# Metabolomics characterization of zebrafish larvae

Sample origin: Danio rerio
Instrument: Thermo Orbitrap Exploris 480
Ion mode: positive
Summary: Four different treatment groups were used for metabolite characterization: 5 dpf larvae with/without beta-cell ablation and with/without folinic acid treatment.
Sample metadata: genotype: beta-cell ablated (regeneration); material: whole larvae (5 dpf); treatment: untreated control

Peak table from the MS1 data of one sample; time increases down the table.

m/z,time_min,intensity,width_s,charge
139.055,7.41,5.5e5,5,-
433.060,7.41,5.0e5,4,-
88.039,7.41,3.5e5,5,-
353.106,7.41,3.5e5,3,-
191.093,7.41,3.1e5,3,-
744.083,7.41,2.7e5,3,-
422.037,7.41,2.7e5,5,-
398.204,7.41,2.7e5,4,-
144.066,7.41,2.6e5,5,-
320.145,7.41,1.7e5,3,-
474.104,7.41,1.6e5,3,-
74.024,7.41,1.5e5,3,-
116.034,7.41,1.3e5,3,-
288.140,7.41,1.3e5,3,-
245.077,7.41,1.3e5,3,-
681.278,7.41,1.1e5,3,-
224.128,7.41,1.1e5,8,-
306.130,7.41,1.0e5,3,-
285.085,7.42,5.6e5,4,-
289.157,7.42,5.1e5,3,-
263.087,7.42,4.8e5,4,-
416.048,7.42,4.7e5,4,-
249.108,7.42,4.5e5,4,-
379.084,7.42,3.7e5,3,-
247.094,7.42,3.5e5,9,-
811.146,7.42,3.4e5,3,-
512.051,7.42,3.0e5,5,-
171.096,7.42,2.0e5,3,-
335.077,7.42,1.9e5,3,-
507.027,7.42,1.9e5,5,-
153.085,7.42,1.7e5,3,-
259.145,7.42,1.7e5,3,-
286.099,7.42,1.4e5,3,-
402.110,7.42,1.4e5,2,-
346.160,7.42,1.4e5,4,-
477.183,7.42,1.4e5,3,-
187.071,7.42,1.3e5,3,-
152.057,7.42,1.1e5,5,-
206.104,7.42,1.0e5,4,-
124.039,7.42,8.1e4,5,-
255.134,7.44,6.8e5,3,-
235.093,7.44,6.5e5,4,-
276.119,7.44,5.7e5,5,-
384.129,7.44,5.0e5,7,-
249.047,7.44,4.7e5,5,-
771.129,7.44,4.5e5,4,-
184.044,7.44,4.4e5,3,-
444.032,7.44,4.1e5,5,-
219.005,7.44,4.0e5,3,-
268.069,7.44,3.9e5,3,-
275.160,7.44,3.3e5,5,-
144.982,7.44,3.3e5,11,-
248.088,7.44,3.2e5,5,-
336.127,7.44,3.2e5,3,-
495.025,7.44,3.1e5,4,-
414.885,7.44,2.7e5,3,-
247.057,7.44,2.7e5,3,-
275.935,7.44,2.6e5,4,-
273.037,7.44,2.5e5,5,-
329.013,7.44,2.5e5,4,-
689.158,7.44,2.4e5,3,-
237.016,7.44,2.4e5,3,-
186.016,7.44,2.3e5,4,-
146.980,7.44,2.2e5,8,-
76.908,7.44,2.1e5,3,-
360.207,7.44,2.0e5,5,-
430.862,7.44,2.0e5,3,-
258.154,7.44,1.8e5,3,-
373.912,7.44,1.8e5,4,-
109.028,7.44,1.7e5,3,-
719.039,7.44,1.4e5,4,-
306.076,7.44,1.4e5,3,-
205.131,7.44,1.4e5,8,-
319.153,7.44,1.4e5,3,-
606.085,7.44,1.4e5,3,-
364.066,7.44,1.3e5,3,-
347.024,7.44,1.2e5,4,-
73.791,7.44,1.2e5,3,-
720.316,7.44,1.2e5,3,-
394.074,7.44,1.1e5,3,-
348.083,7.44,1.1e5,3,-
115.048,7.44,1.0e5,3,-
75.074,7.44,9.4e4,3,-
259.957,7.44,9.2e4,4,-
203.102,7.44,9.1e4,7,-
332.562,7.44,9.1e4,3,-
332.885,7.44,8.9e4,3,-
317.166,7.44,8.7e4,3,-
277.968,7.44,8.5e4,5,-
364.099,7.44,8.3e4,3,-
516.096,7.44,7.7e4,3,-
393.250,7.44,7.6e4,3,-
248.124,7.44,7.4e4,3,-
267.066,7.44,7.2e4,3,-
344.146,7.44,6.4e4,3,-
160.042,7.44,6.3e4,3,-
320.157,7.45,5.6e5,4,-
522.019,7.45,4.2e5,6,-
218.984,7.45,3.8e5,6,-
627.950,7.45,3.8e5,5,1
262.104,7.45,3.5e5,5,-
131.069,7.45,3.4e5,9,-
161.038,7.45,3.3e5,4,-
725.926,7.45,3.0e5,4,1
357.934,7.45,2.5e5,5,-
279.065,7.45,2.3e5,4,-
231.098,7.45,2.3e5,5,-
241.118,7.45,2.2e5,3,-
146.064,7.45,1.8e5,8,-
300.984,7.45,1.8e5,5,-
425.177,7.45,1.5e5,7,-
285.119,7.45,1.3e5,6,-
247.118,7.45,1.2e5,4,-
378.151,7.45,1.2e5,6,-
459.050,7.45,1.2e5,5,-
525.028,7.45,1.2e5,6,-
221.077,7.45,1.1e5,5,-
338.076,7.45,1.0e5,3,-
605.980,7.45,9.1e4,3,-
316.961,7.45,9.1e4,4,-
234.109,7.45,7.8e4,5,-
177.958,7.45,7.8e4,7,-
90.526,7.45,6.8e4,10,-
362.171,7.45,6.6e4,5,-
160.060,7.45,6.4e4,3,-
176.128,7.46,6.7e5,5,-
278.064,7.46,6.2e5,5,-
221.037,7.46,4.8e5,5,-
231.036,7.46,4.8e5,5,-
267.057,7.46,3.0e5,5,-
189.123,7.46,2.8e5,5,-
287.064,7.46,2.5e5,5,-
126.022,7.46,2.0e5,5,-
112.023,7.46,1.8e5,3,-
106.086,7.46,1.8e5,3,-
489.115,7.46,1.7e5,4,-
123.055,7.46,1.7e5,19,-
222.001,7.46,1.7e5,8,-
274.125,7.46,1.6e5,5,-
617.023,7.46,1.4e5,3,-
92.016,7.46,1.4e5,3,-
129.066,7.46,1.3e5,4,-
530.973,7.46,1.2e5,5,-
768.032,7.46,1.1e5,3,-
370.057,7.46,1.0e5,3,-
86.063,7.46,9.5e4,11,-
344.085,7.46,9.0e4,7,-
545.958,7.46,8.3e4,7,-
263.028,7.46,6.9e4,4,-
240.012,7.46,6.4e4,7,-
284.084,7.47,3.3e5,5,-
158.129,7.47,3.1e5,9,-
316.150,7.47,3.1e5,5,-
207.005,7.47,3.0e5,5,-
570.999,7.47,2.5e5,7,-
193.082,7.47,2.4e5,3,-
127.039,7.47,2.0e5,4,-
213.025,7.47,1.8e5,5,-
346.587,7.47,1.5e5,3,-
246.108,7.47,1.5e5,3,-
332.193,7.47,1.3e5,3,-
199.144,7.47,1.2e5,4,-
201.033,7.47,1.1e5,3,-
133.059,7.47,1.1e5,4,-
283.019,7.47,1.0e5,5,-
692.285,7.47,1.0e5,3,-
146.118,7.47,8.0e4,3,-
564.921,7.47,7.4e4,7,-
148.043,7.47,7.2e4,5,-
563.923,7.47,7.2e4,7,-
314.171,7.47,7.1e4,8,-
305.139,7.47,7.0e4,3,-
356.145,7.47,6.5e4,3,-
586.976,7.47,6.4e4,8,-
218.059,7.48,5.0e5,4,-
146.081,7.48,4.4e5,5,-
531.971,7.48,1.1e5,6,-
255.145,7.48,1.0e5,4,-
103.087,7.48,9.5e4,4,-
447.112,7.48,8.7e4,5,-
529.970,7.49,5.5e5,7,-
164.093,7.49,2.8e5,5,-
307.083,7.49,2.5e5,4,-
447.068,7.49,2.4e5,4,-
350.085,7.49,1.2e5,4,-
360.112,7.49,8.3e4,3,-
152.049,7.49,8.1e4,4,-
579.183,7.49,7.8e4,4,-
270.120,7.49,7.8e4,7,-
213.096,7.49,7.7e4,5,-
480.018,7.49,7.4e4,6,-
360.081,7.49,7.2e4,6,-
637.203,7.50,5.9e5,4,-
246.091,7.50,4.9e5,11,-
214.099,7.50,4.1e5,7,-
271.104,7.50,3.9e5,5,-
625.181,7.50,3.0e5,4,-
354.092,7.50,1.4e5,4,-
636.200,7.50,1.2e5,4,-
124.024,7.50,1.1e5,14,-
